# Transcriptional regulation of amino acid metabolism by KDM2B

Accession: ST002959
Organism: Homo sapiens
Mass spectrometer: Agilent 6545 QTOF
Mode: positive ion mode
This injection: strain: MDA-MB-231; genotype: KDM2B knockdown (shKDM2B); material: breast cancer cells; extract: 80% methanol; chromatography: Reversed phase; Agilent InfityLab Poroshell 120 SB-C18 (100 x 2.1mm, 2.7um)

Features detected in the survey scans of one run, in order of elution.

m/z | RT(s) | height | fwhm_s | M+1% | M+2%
486.1356 | 611 | 2.5e5 | 4 | - | -
374.2164 | 611 | 2.2e5 | 37 | 22 | -
402.2479 | 611 | 2.0e5 | 29 | 24 | -
111.1169 | 613 | 1.3e6 | 6 | - | -
143.1428 | 613 | 3.3e5 | 3 | - | -
129.1272 | 613 | 2.7e5 | 9 | - | -
211.1797 | 613 | 1.7e5 | 5 | - | -
294.9194 | 613 | 3.4e5 | 485 | - | -
340.2590 | 613 | 2.0e5 | 5 | 39 | -
139.1114 | 613 | 1.7e5 | 18 | - | -
334.1848 | 614 | 3.2e5 | 12 | 19 | -
335.0096 | 614 | 3.2e5 | 5 | - | -
126.1277 | 614 | 2.9e5 | 10 | - | -
232.1539 | 614 | 1.6e5 | 11 | - | -
362.2160 | 615 | 4.6e5 | 18 | - | -
903.4482 | 615 | 3.2e5 | 5 | 90 | -
131.1540 | 615 | 2.9e5 | 130 | - | -
214.1907 | 616 | 3.3e5 | 10 | - | -
420.2578 | 619 | 2.9e5 | 14 | - | -
454.1098 | 619 | 1.7e5 | 6 | 26 | -
425.7841 | 620 | 4.7e5 | 6 | 57 | -
392.2273 | 620 | 3.1e5 | 16 | 26 | -
203.1273 | 620 | 1.7e5 | 8 | - | -
456.1242 | 620 | 7.4e5 | 5 | 27 | 7
177.1480 | 620 | 3.9e5 | 3 | - | -
781.7497 | 620 | 3.2e5 | 3 | 118 | -
423.2744 | 620 | 2.8e5 | 5 | 42 | -
222.2059 | 620 | 1.6e5 | 4 | - | -
189.1116 | 620 | 1.6e5 | 8 | - | -
940.4321 | 621 | 2.0e5 | 6 | 169 | -
134.9962 | 624 | 3.7e5 | 78 | - | -
264.1434 | 624 | 2.4e5 | 7 | - | -
288.1950 | 625 | 2.5e5 | 136 | - | -
241.2033 | 626 | 3.3e5 | 6 | 37 | -
136.1117 | 626 | 2.7e5 | 30 | - | -
143.1064 | 626 | 2.2e5 | 62 | - | -
185.1643 | 626 | 2.1e5 | 22 | - | -
394.2062 | 627 | 2.9e5 | 5 | 20 | -
810.0642 | 627 | 1.7e5 | 3 | 138 | -
801.3813 | 628 | 1.7e5 | 5 | 96 | -
316.2114 | 629 | 2.0e5 | 72 | - | -
235.1687 | 630 | 2.9e5 | 131 | - | -
285.2162 | 630 | 2.2e5 | 10 | - | -
233.1643 | 630 | 2.0e5 | 6 | - | -
353.0474 | 630 | 1.7e5 | 4 | - | -
157.1332 | 631 | 2.8e5 | 71 | - | -
177.1383 | 631 | 2.7e5 | 10 | - | -
445.2872 | 631 | 2.3e5 | 5 | 51 | -
130.9627 | 632 | 2.9e5 | 11 | - | -
139.0750 | 632 | 1.9e5 | 19 | - | -
195.1377 | 632 | 1.8e5 | 20 | - | -
136.0214 | 633 | 2.7e5 | 8 | - | -
260.1849 | 633 | 2.7e5 | 13 | - | -
330.2267 | 633 | 1.9e5 | 27 | - | -
293.1778 | 633 | 1.9e5 | 5 | - | -
652.5838 | 633 | 1.7e5 | 8 | - | -
304.2111 | 634 | 2.4e5 | 17 | - | -
771.4363 | 634 | 7.6e5 | 6 | 84 | -
123.1169 | 634 | 2.6e5 | 6 | - | -
222.2059 | 634 | 1.8e5 | 5 | - | -
736.3647 | 635 | 2.0e5 | 6 | - | -
168.9796 | 635 | 1.9e5 | 6 | - | -
348.2012 | 635 | 1.6e5 | 78 | 20 | -
735.3619 | 636 | 5.7e5 | 4 | 108 | -
287.2322 | 636 | 4.2e5 | 5 | - | -
232.1899 | 636 | 1.8e5 | 34 | - | -
242.1743 | 636 | 6.0e5 | 5 | - | -
130.0498 | 637 | 6.8e5 | 178 | - | -
130.9874 | 637 | 2.9e5 | 19 | - | -
208.1536 | 637 | 1.7e5 | 6 | - | -
197.1280 | 638 | 3.8e5 | 6 | - | -
111.0805 | 638 | 2.0e5 | 80 | - | -
494.2231 | 639 | 1.9e5 | 4 | 27 | -
448.2891 | 640 | 2.0e5 | 6 | 47 | -
467.3001 | 640 | 1.7e5 | 5 | 41 | -
216.1591 | 641 | 1.2e6 | 6 | 13 | 8
198.1486 | 641 | 5.8e5 | 5 | - | -
261.2165 | 641 | 5.6e5 | 5 | - | -
294.1536 | 641 | 2.0e5 | 4 | - | -
322.1851 | 642 | 5.1e5 | 6 | 14 | -
183.1486 | 642 | 4.9e5 | 8 | - | -
277.1278 | 642 | 2.5e5 | 5 | - | -
457.1286 | 642 | 2.2e5 | 5 | - | -
334.1850 | 642 | 2.1e5 | 6 | 16 | -
350.2160 | 643 | 3.4e5 | 7 | 22 | -
130.9629 | 644 | 2.6e5 | 5 | - | -
396.8003 | 644 | 2.2e5 | 3 | 40 | -
255.1695 | 645 | 3.6e5 | 5 | 16 | -
737.8782 | 646 | 2.7e5 | 5 | 64 | -
285.2161 | 646 | 2.4e5 | 8 | - | -
480.7444 | 647 | 1.7e5 | 4 | - | -
472.2313 | 647 | 4.0e5 | 5 | 45 | -
666.8790 | 649 | 8.7e5 | 5 | 79 | -
147.1376 | 649 | 7.7e5 | 75 | - | -
185.1530 | 650 | 3.5e5 | 7 | - | -
216.1952 | 650 | 2.0e5 | 18 | - | -
200.1638 | 650 | 3.4e5 | 7 | - | -
372.2401 | 651 | 2.7e5 | 7 | 19 | -
297.0894 | 652 | 3.6e5 | 5 | 19 | -
510.0447 | 652 | 1.1e6 | 5 | 24 | 12
478.1061 | 652 | 4.6e5 | 5 | 27 | -
360.2366 | 652 | 1.8e5 | 46 | - | -
211.1325 | 652 | 1.8e5 | 78 | - | -
352.1321 | 653 | 9.9e5 | 5 | 18 | -
135.0803 | 653 | 2.8e5 | 14 | - | -
404.2640 | 653 | 2.1e5 | 22 | - | -
435.0295 | 653 | 1.7e5 | 3 | - | -
425.1370 | 654 | 2.0e5 | 4 | - | -
251.0734 | 654 | 1.8e5 | 6 | - | -
130.9627 | 656 | 2.8e5 | 4 | - | -
340.2218 | 657 | 5.7e5 | 4 | 35 | -
214.1988 | 657 | 2.5e5 | 9 | - | -
819.4824 | 657 | 2.0e5 | 5 | 67 | -
864.4869 | 657 | 2.0e5 | 5 | 95 | -
220.1539 | 658 | 2.9e5 | 6 | - | -
227.1274 | 659 | 4.9e5 | 6 | - | -
185.1530 | 659 | 3.2e5 | 10 | - | -
278.1744 | 659 | 1.7e5 | 3 | - | -
233.1163 | 660 | 4.2e5 | 6 | - | -
169.1329 | 660 | 2.8e5 | 12 | - | -
144.1381 | 661 | 1.6e5 | 9 | - | -
202.1797 | 661 | 4.2e5 | 6 | - | -
425.1370 | 661 | 2.6e5 | 5 | - | -
117.0911 | 662 | 8.6e5 | 58 | - | -
130.9874 | 663 | 2.8e5 | 4 | - | -
274.2005 | 663 | 4.1e5 | 6 | 16 | -
229.1430 | 663 | 2.6e5 | 10 | - | -
243.1586 | 663 | 2.5e5 | 6 | - | -
246.1694 | 663 | 2.3e5 | 19 | - | -
463.2067 | 664 | 3.4e5 | 13 | - | -
508.2647 | 664 | 1.8e5 | 14 | 32 | -
689.3499 | 665 | 2.1e5 | 13 | 72 | -
169.0053 | 666 | 2.3e5 | 6 | - | -
292.1744 | 666 | 1.8e5 | 6 | - | -
689.1001 | 666 | 1.8e5 | 12 | 99 | -
255.1695 | 666 | 1.4e6 | 5 | 15 | -
204.1223 | 667 | 8.2e5 | 5 | - | -
113.0597 | 667 | 5.9e5 | 6 | - | -
129.0909 | 667 | 1.7e5 | 127 | - | -
196.1327 | 668 | 7.2e5 | 6 | - | -
416.2659 | 668 | 2.9e5 | 8 | 24 | -
224.1639 | 668 | 2.3e5 | 7 | - | -
663.8588 | 668 | 7.3e5 | 7 | 48 | -
884.4740 | 668 | 7.0e5 | 7 | - | -
885.1419 | 668 | 6.8e5 | 7 | - | -
663.6093 | 668 | 5.5e5 | 6 | - | -
130.9874 | 668 | 2.8e5 | 4 | - | -
220.1539 | 669 | 8.8e5 | 6 | 11 | -
203.1273 | 669 | 3.5e5 | 6 | - | -
134.9962 | 669 | 3.1e5 | 9 | - | -
217.1427 | 669 | 3.0e5 | 4 | - | -
183.1009 | 669 | 2.0e5 | 6 | - | -
231.1582 | 670 | 6.0e5 | 6 | - | -
884.8108 | 670 | 9.7e5 | 7 | 19 | -
664.1085 | 670 | 5.0e5 | 7 | - | -
260.1849 | 670 | 4.4e5 | 7 | - | -
885.4791 | 670 | 4.1e5 | 7 | - | -
399.2090 | 670 | 1.7e5 | 4 | - | -
181.0378 | 671 | 5.9e5 | 104 | - | -
137.0957 | 671 | 2.9e5 | 17 | - | -
276.2166 | 671 | 1.9e5 | 3 | - | -
295.0960 | 672 | 2.4e5 | 4 | - | -
365.2542 | 674 | 2.4e5 | 5 | - | -
337.2227 | 674 | 2.1e5 | 5 | - | -
183.1485 | 676 | 6.9e5 | 6 | 13 | -
304.2111 | 676 | 1.8e5 | 8 | - | -
232.1539 | 676 | 1.7e5 | 6 | - | -
367.1317 | 677 | 1.1e6 | 5 | 18 | -
699.8838 | 677 | 4.4e5 | 4 | 59 | -
276.1797 | 677 | 4.2e5 | 7 | - | -
299.2319 | 679 | 4.7e5 | 13 | - | -
157.1220 | 679 | 3.1e5 | 8 | - | -
390.2479 | 679 | 1.9e5 | 17 | - | -
105.0912 | 680 | 1.2e6 | 3 | - | -
87.0808 | 680 | 9.2e5 | 11 | - | -
206.2112 | 680 | 6.7e5 | 5 | - | -
101.0963 | 680 | 4.0e5 | 111 | - | -
119.1066 | 680 | 3.9e5 | 3 | - | -
207.1376 | 680 | 1.9e5 | 6 | - | -
261.0779 | 680 | 1.7e5 | 5 | - | -
243.2063 | 681 | 6.7e5 | 4 | - | -
237.1479 | 681 | 1.9e5 | 9 | - | -
460.2920 | 681 | 2.6e5 | 7 | 27 | -
144.1381 | 682 | 1.9e5 | 3 | - | -
214.0889 | 683 | 1.4e6 | 5 | - | -
163.1114 | 683 | 3.4e5 | 3 | - | -
268.2011 | 683 | 2.5e5 | 6 | - | -
259.1473 | 684 | 3.2e5 | 3 | - | -
231.1157 | 684 | 1.8e5 | 5 | - | -
226.1792 | 685 | 1.8e5 | 5 | - | -
351.2126 | 686 | 3.7e5 | 5 | 44 | -
428.2388 | 686 | 2.4e5 | 6 | 20 | 27
362.7507 | 686 | 2.2e5 | 3 | 38 | -
400.2071 | 686 | 2.0e5 | 7 | 19 | -
383.1800 | 687 | 2.8e5 | 7 | 18 | -
185.1530 | 687 | 2.1e5 | 22 | - | -
290.1950 | 687 | 1.8e5 | 72 | - | -
155.1064 | 688 | 1.1e6 | 7 | 11 | -
165.0908 | 688 | 3.3e5 | 6 | - | -
163.1327 | 690 | 3.4e5 | 23 | - | -
